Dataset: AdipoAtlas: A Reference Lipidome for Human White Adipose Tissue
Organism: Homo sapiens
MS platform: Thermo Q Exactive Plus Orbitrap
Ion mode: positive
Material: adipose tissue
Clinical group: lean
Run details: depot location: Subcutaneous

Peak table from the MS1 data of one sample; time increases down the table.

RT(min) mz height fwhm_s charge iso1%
0.02 139.111 2.0e6 3 - -
0.03 109.101 3.7e6 2 - -
0.03 141.127 3.2e6 2 - -
0.05 125.132 2.9e6 4 - -
0.06 158.027 4.2e7 6 1 6
0.06 109.101 4.1e6 4 - -
0.06 225.043 2.8e6 3 1 6
0.07 214.094 2.4e6 6 - -
0.09 123.117 8.5e6 3 - -
0.09 139.112 3.0e6 5 - -
0.10 131.107 2.2e6 10 - -
0.12 143.143 1.0e7 5 - -
0.12 125.133 3.1e6 4 - -
0.12 139.112 3.0e6 2 - -
0.14 123.117 9.6e6 5 - -
0.14 159.030 3.0e6 10 - -
0.15 100.076 2.6e6 4 - -
0.16 117.091 1.9e6 2 - -
0.18 214.095 2.5e6 12 - -
0.18 212.074 6.3e7 29 1 11
0.18 158.027 4.4e7 7 - -
0.18 224.063 5.1e6 9 - -
0.18 225.043 3.2e6 9 - -
0.18 210.058 2.3e6 32 - -
0.21 159.138 1.7e7 16 - -
0.21 109.101 4.4e6 8 - -
0.21 131.107 2.6e6 7 - -
0.21 216.096 2.3e6 49 - -
0.21 117.091 2.2e6 11 - -
0.22 143.143 1.1e7 6 - -
0.22 127.112 2.7e6 14 - -
0.27 141.127 4.4e6 17 - -
0.27 125.133 3.8e6 5 - -
0.28 139.112 3.4e6 11 - -
0.28 215.089 2.9e6 30 - -
0.28 127.112 2.4e6 3 - -
0.29 158.027 4.4e7 4 - -
0.29 141.000 1.4e7 4 - -
0.29 109.101 4.6e6 4 - -
0.29 225.060 3.4e6 3 - -
0.29 225.043 3.1e6 10 - -
0.31 143.143 1.1e7 5 - -
0.31 159.138 1.7e7 7 - -
0.31 225.060 3.6e6 3 - -
0.31 155.106 2.2e6 29 - -
0.33 214.070 2.3e6 15 1 12
0.37 158.027 4.1e7 4 - -
0.37 214.095 2.7e6 13 - -
0.39 143.143 1.1e7 5 - -
0.39 100.076 3.0e6 8 - -
0.40 223.063 3.7e7 29 1 0
0.40 141.000 1.5e7 11 1 8
0.40 123.117 9.3e6 4 - -
0.40 224.063 5.7e6 12 - -
0.40 109.101 4.9e6 9 - -
0.40 214.084 2.9e6 3 - -
0.40 160.023 2.2e6 17 - -
0.41 158.027 4.6e7 9 - -
0.41 297.082 7.3e6 29 1 9
0.41 225.043 3.2e6 5 - -
0.43 225.060 3.4e6 6 1 7
0.43 224.067 2.3e6 28 - -
0.43 217.089 2.3e6 69 1 6
0.43 117.091 2.2e6 3 - -
0.44 141.127 4.7e6 4 - -
0.44 159.030 3.0e6 4 - -
0.45 143.143 1.1e7 4 1 11
0.46 139.112 3.6e6 9 1 11
0.46 214.095 2.4e6 82 - -
0.46 117.091 2.3e6 2 - -
0.47 216.085 1.8e7 69 - -
0.47 123.117 1.0e7 2 - -
0.47 125.133 4.4e6 7 1 11
0.47 225.060 3.4e6 3 - -
0.47 127.112 2.8e6 11 - -
0.47 157.122 2.6e6 29 - -
0.47 159.030 2.6e6 7 - -
0.47 143.107 1.9e6 8 - -
0.49 198.185 1.3e7 30 - -
0.49 214.084 2.8e6 7 - -
0.50 114.092 8.7e6 2 - -
0.50 233.915 5.7e6 2 - -
0.50 156.138 4.7e6 3 - -
0.50 100.076 4.6e6 5 - -
0.50 112.076 4.3e6 2 - -
0.50 172.133 4.3e6 2 - -
0.50 235.913 4.0e6 2 - -
0.50 118.086 3.8e6 9 - -
0.50 144.138 2.6e6 2 - -
0.50 155.118 2.2e6 2 - -
0.50 259.147 1.9e6 2 - -
0.52 144.982 3.7e7 3 - -
0.53 121.966 2.6e6 4 - -
0.55 141.000 7.3e6 3 - -
0.57 144.982 3.6e7 2 - -
0.59 158.027 2.3e7 36 - -
0.59 141.000 7.2e6 6 - -
0.59 105.954 4.3e6 12 - -
0.61 118.065 2.0e6 8 - -
0.62 144.982 3.7e7 6 - -
0.62 146.980 1.8e7 21 - -
0.62 121.966 2.4e6 10 - -
0.65 103.956 9.2e6 5 - -
0.65 214.085 2.2e6 6 - -
0.67 118.087 3.0e6 4 - -
0.68 144.982 3.6e7 2 - -
0.68 100.076 4.2e6 5 - -
0.69 118.065 2.1e6 4 - -
0.70 141.001 7.0e6 7 - -
0.71 103.956 9.3e6 6 - -
0.72 144.982 3.7e7 4 1 5
0.73 103.132 1.3e7 3 - -
0.74 118.087 3.1e6 14 - -
0.78 121.966 2.2e6 7 - -
0.78 118.065 2.2e6 2 - -
0.81 103.956 8.8e6 6 - -
0.82 144.982 3.7e7 6 - -
0.82 103.132 1.3e7 3 - -
0.82 164.013 2.1e6 17 - -
0.85 144.982 3.2e7 3 - -
0.85 118.065 2.5e6 23 - -
0.87 146.980 1.6e7 3 - -
0.89 100.076 4.2e6 7 - -
0.90 103.956 9.0e6 9 - -
0.90 141.001 7.0e6 11 - -
0.90 121.966 2.0e6 3 - -
0.94 146.980 1.6e7 20 - -
0.94 118.087 2.9e6 4 - -
1.00 130.159 1.9e6 7 1 10
1.01 141.000 6.2e6 3 - -
1.01 406.329 2.0e6 32 1 26
1.01 195.123 7.1e6 5 1 8
1.01 173.078 3.9e6 4 1 7
1.02 151.097 8.7e6 13 - -
1.02 105.954 3.0e6 4 - -
1.04 103.956 6.6e6 3 - -
1.04 118.087 3.0e6 4 - -
1.05 103.132 1.3e7 10 - -
1.05 100.076 4.0e6 5 - -
1.08 118.087 3.0e6 8 - -
1.09 105.954 2.8e6 12 - -
1.10 103.956 6.5e6 7 - -
1.11 141.000 7.0e6 8 - -
1.11 133.086 2.5e6 10 1 8
1.12 119.086 1.1e7 3 1 11
1.13 224.186 1.4e7 9 1 13
1.13 114.092 4.6e6 10 1 7
1.14 207.159 5.9e7 9 1 11
1.14 100.076 4.1e6 12 - -
1.14 453.167 9.7e6 8 1 27
1.16 437.193 2.0e7 7 1 24
1.16 205.079 2.0e6 9 1 14
1.17 281.138 6.9e6 10 - -
1.17 474.260 5.8e6 10 1 28
1.18 460.269 1.7e7 10 1 28
1.18 119.086 1.7e7 6 1 11
1.18 135.080 4.7e6 9 1 11
1.18 459.249 3.7e6 10 1 28
1.18 397.201 1.9e6 9 1 25
1.19 228.196 1.9e6 11 1 20
1.20 216.085 1.1e7 3 - -
1.20 103.956 4.9e6 8 - -
1.21 118.086 2.6e6 6 - -
1.22 141.000 6.8e6 6 - -
1.23 214.085 2.1e6 11 - -
1.26 215.089 2.0e6 5 - -
1.29 118.065 2.1e6 9 - -
1.29 105.954 2.1e6 4 - -
1.31 141.000 6.6e6 6 - -
1.31 214.094 2.2e6 4 - -
1.35 199.189 1.9e6 16 - -
1.36 214.084 2.1e6 10 - -
1.39 103.956 4.4e6 4 - -
1.41 215.089 2.0e6 12 - -
1.43 144.982 2.1e7 5 - -
1.43 103.956 5.3e6 3 - -
1.44 118.087 2.9e6 12 - -
1.46 118.065 2.2e6 17 - -
1.48 144.982 2.3e7 5 - -
1.48 103.956 5.7e6 4 - -
1.50 158.027 2.1e7 4 1 7
1.51 103.132 1.4e7 3 - -
1.52 149.023 2.1e6 17 - -
1.53 144.982 2.6e7 2 1 4
1.53 105.954 2.8e6 17 - -
1.57 158.027 2.0e7 2 - -
1.58 118.087 2.8e6 6 - -
1.59 149.023 4.9e6 4 - -
1.59 267.172 1.9e7 10 1 13
1.59 211.110 4.8e6 10 1 10
1.60 158.027 2.0e7 2 - -
1.60 103.956 6.7e6 6 - -
1.64 100.076 4.0e6 42 - -
1.64 301.141 2.1e6 10 - -
1.65 279.159 5.6e6 10 - -
1.66 118.087 2.7e6 4 - -
1.66 191.086 2.0e6 9 1 19
1.68 158.027 2.2e7 7 1 7
1.69 105.954 3.2e6 8 - -
1.70 103.956 6.9e6 4 - -
